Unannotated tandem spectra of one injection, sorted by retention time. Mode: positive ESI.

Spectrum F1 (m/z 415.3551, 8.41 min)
139.0725,17% | 149.1313,12% | 173.0766,17% | 175.1123,20% | 175.1468,17% | 197.0713,4% | 205.1934,9% | 211.0939,11% | 225.0499,14% | 227.1461,12% | 233.2219,18% | 235.2368,10% | 237.1809,9% | 267.1513,9% | 281.2173,12% | 304.2247,19% | 310.3719,6% | 317.2488,9% | 377.1217,10% | 379.3323,8% | 381.3478,13% | 397.3391,17% | 398.3375,15% | 412.1556,5% | 412.3329,8% | 412.6635,6% | 413.2651,22% | 413.3452,7% | 415.3521,100%

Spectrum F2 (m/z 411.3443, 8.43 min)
121.0618,3% | 123.0374,3% | 123.1039,2% | 137.0885,2% | 145.0920,3% | 165.8588,2% | 169.1549,3% | 182.0697,3% | 186.1256,3% | 189.0130,4% | 191.0533,2% | 195.1020,4% | 237.1035,3% | 258.0437,3% | 289.1432,4% | 295.1411,2% | 297.2495,3% | 299.2750,2% | 301.0571,2% | 301.1446,2% | 301.2514,3% | 322.1597,2% | 336.2602,2% | 371.1552,2% | 376.3969,1% | 383.7559,1% | 393.3611,2% | 396.3667,2% | 411.3428,100%

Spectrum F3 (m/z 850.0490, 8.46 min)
117.0904,6% | 197.1254,5% | 203.1270,5% | 236.9580,5% | 237.1423,5% | 238.9574,5% | 248.9944,6% | 255.1216,6% | 267.9938,6% | 319.9326,6% | 348.9679,5% | 403.1594,5% | 413.2652,15% | 413.3173,5% | 431.9476,8% | 444.3795,5% | 457.2950,15% | 458.2975,10% | 460.9756,5% | 462.3828,6% | 523.9688,8% | 543.9592,6% | 561.9705,6% | 563.9630,12% | 583.9669,6% | 635.9711,5% | 651.4340,5% | 655.9536,8% | 655.9805,7% | 675.9803,24% | 695.9908,5% | 807.9981,100% | 808.9944,23% | 809.9891,7% | 847.5826,7% | 850.0488,49%

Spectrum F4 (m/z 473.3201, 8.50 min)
95.0834,6% | 99.0431,4% | 149.0574,15% | 173.0393,8% | 177.1300,5% | 181.1612,5% | 209.0768,6% | 211.1703,5% | 215.1094,7% | 216.9855,6% | 245.2249,7% | 249.0690,38% | 250.0723,21% | 295.1552,8% | 297.1227,7% | 305.1296,52% | 306.1364,12% | 307.2664,9% | 308.2673,4% | 309.2679,4% | 314.1519,4% | 361.1889,82% | 362.1959,32% | 363.1660,4% | 417.2581,49% | 418.2542,15% | 429.3059,5% | 429.9116,4% | 437.3015,4% | 440.3823,4% | 446.3311,4% | 459.2974,4% | 471.2738,3% | 471.3286,24% | 471.3889,4% | 473.3144,100%

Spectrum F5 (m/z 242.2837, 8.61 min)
118.8383,2% | 242.2830,100%

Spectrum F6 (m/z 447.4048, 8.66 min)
111.1166,12% | 128.1512,10% | 141.1614,21% | 169.0834,15% | 175.1351,16% | 179.1827,8% | 193.1342,12% | 195.1263,20% | 197.2293,12% | 199.2310,10% | 219.2163,14% | 239.1469,14% | 255.2608,8% | 255.2746,9% | 271.1059,6% | 282.1125,18% | 298.3145,8% | 305.2049,12% | 313.3124,32% | 314.3099,10% | 320.1888,16% | 327.0089,9% | 349.2265,6% | 355.3340,9% | 359.0296,11% | 380.2848,4% | 399.2283,12% | 427.3607,18% | 441.6634,4% | 443.2220,5% | 445.2368,18% | 445.2994,31% | 447.3986,100%

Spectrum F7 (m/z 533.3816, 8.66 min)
88.0406,8% | 95.0847,15% | 99.0790,11% | 99.1152,13% | 104.9991,10% | 125.1257,8% | 149.0268,7% | 163.1526,10% | 171.1390,10% | 175.0776,9% | 183.2145,8% | 214.1133,7% | 216.1580,9% | 237.2248,9% | 241.0757,8% | 249.1165,6% | 252.2656,11% | 253.1386,11% | 268.2237,9% | 277.1436,18% | 279.2288,11% | 280.2582,7% | 282.2759,11% | 297.2663,7% | 298.2782,10% | 309.2952,7% | 316.2802,7% | 341.2242,7% | 440.4091,7% | 448.9906,10% | 487.3308,8% | 489.2961,7% | 517.4308,7% | 531.3674,8% | 531.4131,31% | 533.3821,100%

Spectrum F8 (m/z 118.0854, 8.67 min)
118.0873,100% | 118.1227,68% | 118.3661,5%

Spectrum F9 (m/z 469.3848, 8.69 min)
193.0801,9% | 209.0799,15% | 214.1727,12% | 215.9529,8% | 225.0560,4% | 233.2289,8% | 240.2309,16% | 242.2821,9% | 253.1076,10% | 255.1230,14% | 255.2446,24% | 261.1375,18% | 267.1660,14% | 269.2608,7% | 270.2396,20% | 271.1281,15% | 283.2822,12% | 304.2704,9% | 311.1942,14% | 311.2970,7% | 339.2603,8% | 339.3160,10% | 419.9686,4% | 422.3724,15% | 423.1705,4% | 429.3031,10% | 446.9634,7% | 449.4156,12% | 450.3560,8% | 453.3881,8% | 466.3642,5% | 467.2273,11% | 467.3011,9% | 467.3657,21% | 467.4531,13% | 469.3900,100%

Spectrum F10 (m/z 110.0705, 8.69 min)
109.0749,32% | 110.0699,100%

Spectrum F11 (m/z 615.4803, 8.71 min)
100.0818,3% | 100.1144,3% | 117.0921,3% | 148.1059,4% | 161.1181,4% | 164.0860,4% | 165.1268,5% | 173.1523,5% | 183.0594,4% | 193.1267,3% | 217.1461,4% | 223.0611,3% | 233.1743,3% | 255.1603,3% | 263.3148,5% | 271.1676,3% | 274.9313,3% | 313.1507,3% | 319.1815,5% | 323.1387,3% | 325.1177,3% | 329.1597,8% | 359.2102,3% | 411.2758,3% | 411.3580,24% | 412.3726,4% | 419.2617,3% | 429.4020,3% | 430.0983,3% | 499.3234,4% | 571.0328,3% | 612.4819,3% | 613.3320,3% | 613.4083,3% | 613.4769,5% | 615.4818,100%

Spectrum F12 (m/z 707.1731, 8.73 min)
81.0315,9% | 97.0662,8% | 141.1597,8% | 159.1191,10% | 197.0794,10% | 223.0576,10% | 224.0679,8% | 226.0749,10% | 227.1752,7% | 229.1532,11% | 239.0882,10% | 246.9328,8% | 249.1711,8% | 253.1018,8% | 253.1319,7% | 267.1203,10% | 282.0477,13% | 283.1593,10% | 297.0870,8% | 299.0681,17% | 300.0621,17% | 355.0773,14% | 360.0199,8% | 363.0280,9% | 367.1867,12% | 373.1128,8% | 431.0927,10% | 447.1413,11% | 447.9749,8% | 461.2373,9% | 536.3821,8% | 579.9750,9% | 705.4449,8% | 705.4816,18% | 705.5547,12% | 707.1656,100%

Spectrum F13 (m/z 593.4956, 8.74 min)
107.0830,17% | 117.0934,26% | 167.0982,11% | 169.1926,12% | 171.1673,11% | 193.1192,33% | 193.1412,16% | 213.1284,13% | 226.2161,19% | 227.2356,35% | 228.2010,12% | 228.2415,13% | 255.2269,25% | 273.0110,12% | 285.2734,47% | 286.2833,12% | 289.1404,12% | 295.1454,21% | 301.2602,13% | 303.2471,20% | 309.3213,31% | 310.1652,11% | 310.3069,100% | 313.1253,13% | 337.3548,11% | 349.1695,15% | 351.2301,15% | 351.2693,12% | 373.2577,21% | 407.3072,11% | 426.1452,14% | 511.3238,12% | 573.4836,13% | 577.4943,14% | 590.4409,18% | 591.4144,27%

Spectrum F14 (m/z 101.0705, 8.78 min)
100.1109,10% | 101.0005,12% | 101.0707,100%

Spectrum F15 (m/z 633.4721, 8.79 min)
95.0474,16% | 117.0891,18% | 121.0908,17% | 157.1178,11% | 167.1124,16% | 175.1443,12% | 219.2041,9% | 244.1237,13% | 281.8463,18% | 287.1385,10% | 291.2647,9% | 295.1490,8% | 297.2701,9% | 297.9277,9% | 299.1604,11% | 305.1761,22% | 317.1754,13% | 319.2004,10% | 333.1821,11% | 337.1036,11% | 355.1296,9% | 360.0319,9% | 366.1390,11% | 369.1841,8% | 391.2852,10% | 398.2322,12% | 411.2583,8% | 551.0147,9% | 575.4507,13% | 611.3632,8% | 619.4491,9% | 622.0461,10% | 631.3890,10% | 631.4545,42% | 631.5026,17% | 633.4711,100%

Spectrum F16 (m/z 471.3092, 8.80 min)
111.0788,2% | 111.1174,3% | 127.0729,3% | 170.1582,4% | 173.0719,1% | 186.1526,3% | 200.2047,2% | 203.0890,5% | 215.1302,3% | 222.1927,5% | 237.0750,3% | 253.1114,2% | 271.1115,5% | 279.2060,1% | 281.1381,4% | 284.8237,4% | 303.2017,2% | 307.0756,2% | 313.2075,3% | 373.1545,4% | 386.3354,4% | 407.2633,2% | 410.3570,1% | 431.1932,3% | 449.3979,3% | 452.2841,2% | 469.2580,5% | 469.3013,4% | 469.3540,4% | 469.3929,2% | 471.3051,100%

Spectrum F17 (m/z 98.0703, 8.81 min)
98.0629,66% | 98.0987,100%

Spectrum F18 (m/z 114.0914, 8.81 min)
113.0768,10% | 114.0917,100%

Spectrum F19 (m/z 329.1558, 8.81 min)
98.9846,24% | 125.0595,6% | 149.0930,8% | 169.0963,2% | 205.0403,5% | 231.1194,8% | 253.1425,8% | 255.1229,10% | 260.1076,3% | 277.2076,8% | 286.2739,8% | 287.2838,4% | 291.2118,4% | 293.1667,9% | 293.2778,13% | 294.2039,4% | 307.2117,5% | 309.2275,8% | 310.3403,3% | 311.2910,2% | 313.1630,6% | 326.1490,3% | 327.1034,4% | 327.2527,7% | 329.1589,100%

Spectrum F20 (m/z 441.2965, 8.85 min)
95.0832,10% | 99.0778,11% | 113.1305,12% | 121.0996,12% | 141.0894,10% | 163.0709,11% | 174.1169,12% | 175.1334,18% | 184.1702,10% | 187.1461,7% | 197.0808,10% | 205.1927,11% | 207.1415,3% | 212.1968,3% | 225.1599,12% | 226.2104,29% | 227.2221,10% | 237.1062,14% | 243.2060,7% | 244.2223,43% | 255.1988,7% | 295.2999,13% | 315.1582,17% | 333.2857,16% | 365.2409,8% | 369.1760,5% | 395.2713,10% | 405.2984,4% | 415.2506,3% | 439.1884,8% | 439.2190,10% | 439.3635,27% | 441.3028,100%

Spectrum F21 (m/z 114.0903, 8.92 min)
96.9391,18% | 114.0907,100%

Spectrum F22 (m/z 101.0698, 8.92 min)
76.1471,12% | 101.0702,100%

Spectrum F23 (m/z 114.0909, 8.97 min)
113.0744,12% | 114.0893,100%

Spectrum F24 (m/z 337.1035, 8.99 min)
95.0887,13% | 123.1168,8% | 169.1218,7% | 251.2442,7% | 278.2354,6% | 279.1143,7% | 303.3082,6% | 319.2227,6% | 320.1317,7% | 321.3143,5% | 335.1295,6% | 335.1732,9% | 335.2092,9% | 335.3123,6% | 337.1035,100%

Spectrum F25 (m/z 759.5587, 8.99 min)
100.0841,3% | 113.0607,3% | 116.0761,3% | 117.0912,3% | 118.0924,2% | 147.1040,3% | 163.1454,3% | 178.1310,3% | 183.1027,2% | 195.0879,5% | 225.0441,4% | 225.2222,2% | 227.1253,3% | 233.1718,4% | 256.2431,4% | 269.0481,3% | 328.2215,3% | 333.2018,3% | 366.2057,3% | 367.3352,4% | 400.0101,4% | 400.3020,3% | 421.2377,3% | 430.2468,4% | 447.1907,3% | 483.2590,3% | 501.2796,4% | 521.4137,3% | 620.4960,3% | 641.4413,4% | 695.4590,3% | 756.5946,5% | 756.9922,6% | 757.4966,6% | 757.5466,4% | 759.5552,100%

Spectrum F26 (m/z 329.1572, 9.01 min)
85.0274,19% | 123.0391,29% | 137.0553,12% | 181.0835,14% | 199.0974,12% | 255.8401,4% | 257.1544,11% | 259.1779,13% | 272.1570,13% | 307.2164,18% | 309.0851,12% | 309.1658,12% | 327.1667,15% | 329.1550,100%

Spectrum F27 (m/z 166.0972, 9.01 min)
165.1274,15% | 166.0678,10% | 166.0970,100% | 166.1370,17%

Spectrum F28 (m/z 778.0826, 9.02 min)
87.0467,11% | 95.0851,8% | 199.1254,8% | 203.1307,7% | 209.1409,8% | 222.0662,9% | 235.1304,10% | 243.9394,13% | 245.9407,9% | 288.9692,7% | 307.1579,7% | 328.3231,10% | 345.2445,8% | 388.9896,7% | 395.1960,8% | 409.9413,8% | 410.3293,9% | 423.1984,8% | 435.2753,8% | 443.2868,8% | 448.2619,7% | 469.9571,12% | 483.3018,12% | 507.3778,8% | 561.3867,7% | 561.9600,10% | 563.9625,9% | 600.5020,9% | 663.4703,9% | 679.4442,8% | 693.9906,100% | 694.9976,14% | 736.0452,11% | 775.5215,8% | 775.5815,16% | 778.0867,36%

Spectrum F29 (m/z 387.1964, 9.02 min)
97.1030,18% | 109.0752,19% | 118.0863,20% | 123.0780,11% | 181.8005,8% | 183.1319,15% | 186.0916,10% | 187.0872,14% | 195.0982,13% | 196.1071,17% | 255.1269,45% | 257.7498,9% | 261.1060,12% | 271.1591,10% | 327.2130,9% | 329.2100,9% | 339.3448,13% | 344.3311,12% | 368.3783,9% | 369.2226,10% | 385.1477,17% | 385.2218,28% | 385.2427,32% | 385.3047,19% | 385.3915,24% | 387.1934,100%

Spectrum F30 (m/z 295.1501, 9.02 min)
153.0531,36% | 179.0703,34% | 183.1015,68% | 183.1470,5% | 183.2151,25% | 206.0551,21% | 236.0966,34% | 251.1634,21% | 275.2001,33% | 277.1781,16% | 277.2175,17% | 293.1620,22% | 293.2114,24% | 295.1494,100%

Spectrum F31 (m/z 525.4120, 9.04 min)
103.0601,4% | 108.0926,6% | 117.0896,4% | 135.1149,4% | 151.1113,5% | 163.0770,4% | 179.1016,4% | 187.0371,4% | 213.1641,6% | 222.1498,5% | 235.1301,3% | 236.2353,25% | 237.2419,3% | 238.2366,4% | 250.2481,10% | 252.2733,4% | 253.1317,3% | 254.2473,15% | 258.2427,5% | 264.2757,7% | 268.1177,4% | 269.1085,5% | 282.2780,6% | 296.1935,4% | 296.2185,5% | 363.1383,4% | 400.2328,3% | 418.0247,4% | 428.2823,4% | 482.3403,4% | 508.4832,8% | 509.4175,4% | 511.2871,3% | 523.2715,3% | 523.4056,3% | 525.4070,100%

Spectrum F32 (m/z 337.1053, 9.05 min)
93.0609,3% | 161.0883,4% | 175.1498,5% | 242.2571,7% | 265.2489,4% | 276.1479,4% | 277.1865,5% | 279.2258,4% | 295.1700,4% | 303.3055,6% | 321.3156,14% | 332.2299,3% | 335.0695,4% | 335.1880,9% | 335.2671,3% | 337.1033,100%

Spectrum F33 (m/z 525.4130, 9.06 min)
107.0792,13% | 123.1195,12% | 141.1255,10% | 179.1076,11% | 187.0355,16% | 193.1981,14% | 194.0860,12% | 194.9414,11% | 197.2262,12% | 224.2408,11% | 236.2349,47% | 237.2352,16% | 240.2389,13% | 250.2563,10% | 251.1248,15% | 252.2609,17% | 252.2824,14% | 254.2488,29% | 264.2639,18% | 265.2687,12% | 268.2766,11% | 272.2501,23% | 283.1291,16% | 283.2260,11% | 309.1741,13% | 310.2122,15% | 323.1476,15% | 325.1427,12% | 344.2583,10% | 353.2331,14% | 491.4646,12% | 505.9118,11% | 508.4743,79% | 509.4737,17% | 522.5830,14% | 525.4105,100%

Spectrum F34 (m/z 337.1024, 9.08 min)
95.0889,3% | 101.0873,3% | 111.0783,7% | 113.0585,11% | 121.0982,7% | 135.1146,9% | 151.1479,8% | 167.1461,6% | 189.0927,4% | 249.1429,10% | 277.1711,8% | 281.9778,5% | 295.1622,5% | 321.2236,6% | 321.3181,12% | 332.7832,3% | 335.1506,5% | 335.1953,12% | 335.2291,12% | 337.1059,100%

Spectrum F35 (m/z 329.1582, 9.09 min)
113.0564,15% | 169.0896,11% | 170.0539,10% | 181.0829,12% | 181.1214,10% | 183.0664,13% | 189.1295,17% | 199.0983,13% | 223.0869,8% | 228.0687,10% | 242.0570,19% | 255.1259,12% | 269.2097,13% | 271.1096,10% | 283.1508,4% | 294.1124,3% | 307.2071,15% | 327.1113,9% | 327.1725,17% | 329.1568,100%

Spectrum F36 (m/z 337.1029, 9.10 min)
98.0706,7% | 114.0901,8% | 139.0786,5% | 149.0250,7% | 165.1286,5% | 166.0952,6% | 253.1241,5% | 282.2703,2% | 295.1652,4% | 321.2318,5% | 321.3240,8% | 335.1788,6% | 335.2192,4% | 337.1017,100%

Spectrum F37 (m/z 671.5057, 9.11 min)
165.0943,5% | 197.0760,5% | 214.1816,5% | 226.1900,5% | 233.1741,6% | 234.1179,4% | 237.0794,7% | 243.1563,5% | 263.1182,6% | 271.1141,5% | 291.2147,8% | 293.1739,5% | 295.1490,4% | 298.1692,5% | 310.1317,6% | 329.1597,5% | 339.1406,7% | 349.2638,6% | 356.0671,5% | 365.1415,6% | 372.0981,5% | 374.1619,4% | 387.2228,4% | 410.3185,6% | 411.3654,6% | 425.3268,4% | 435.2801,4% | 448.2986,7% | 507.3640,5% | 538.3441,4% | 545.3674,4% | 613.3444,4% | 668.5239,6% | 669.4611,5% | 669.5169,10% | 671.5071,100%

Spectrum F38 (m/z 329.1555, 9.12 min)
131.0654,9% | 137.0520,10% | 174.9902,14% | 237.2227,6% | 253.1363,7% | 256.1291,8% | 271.1133,10% | 271.2024,13% | 271.2291,6% | 307.2072,12% | 308.1980,9% | 309.1325,18% | 313.1466,5% | 329.1562,100%

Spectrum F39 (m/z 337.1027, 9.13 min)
142.1225,10% | 263.1556,4% | 268.0045,8% | 283.0284,10% | 302.2086,14% | 314.8317,3% | 319.1540,7% | 319.1852,8% | 321.3166,23% | 322.1981,4% | 335.1260,11% | 335.1794,22% | 335.2134,18% | 337.1039,100%

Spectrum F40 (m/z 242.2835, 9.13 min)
147.0813,7% | 197.1341,15% | 242.2862,100%

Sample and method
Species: Homo sapiens
Acquired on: maXis
Preparation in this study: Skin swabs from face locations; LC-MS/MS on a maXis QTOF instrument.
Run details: treatment: no cleanser (washout, water only); material: facial skin swab; time: end of washout, week 4
Study: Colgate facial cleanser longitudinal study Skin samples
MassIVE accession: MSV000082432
